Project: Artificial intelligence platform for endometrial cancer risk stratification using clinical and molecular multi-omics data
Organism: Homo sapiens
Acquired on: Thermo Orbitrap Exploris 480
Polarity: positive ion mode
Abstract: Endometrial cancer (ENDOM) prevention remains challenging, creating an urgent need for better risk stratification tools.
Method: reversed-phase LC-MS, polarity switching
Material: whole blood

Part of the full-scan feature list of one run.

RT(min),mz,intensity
0.78,648.910,8.9e5
0.78,277.090,8.4e5
0.78,197.090,8.1e5
0.78,570.875,7.8e5
0.78,532.906,7.8e5
0.78,706.870,7.5e5
0.78,208.936,7.2e5
0.78,678.864,7.1e5
0.78,564.854,6.9e5
0.78,568.847,6.7e5
0.78,396.879,6.5e5
0.78,612.827,6.3e5
0.78,758.926,6.1e5
0.78,498.820,5.9e5
0.78,353.026,5.8e5
0.78,452.839,5.7e5
0.78,135.010,4.7e5
0.79,386.077,5.4e6
0.79,178.024,5.1e6
0.79,167.032,5.0e6
0.79,274.064,4.6e6
0.79,332.023,3.3e6
0.79,416.988,2.7e6
0.79,364.931,2.0e6
0.79,347.997,2.0e6
0.79,152.032,1.7e6
0.79,353.014,1.6e6
0.79,402.051,1.5e6
0.79,444.036,1.4e6
0.79,552.871,1.3e6
0.79,548.880,1.0e6
0.79,496.943,9.7e5
0.79,630.938,9.2e5
0.79,586.962,8.2e5
0.79,420.892,7.4e5
0.79,203.114,7.1e5
0.79,632.936,6.0e5
0.79,784.706,4.9e5
0.79,764.829,4.3e5
0.80,454.959,3.0e6
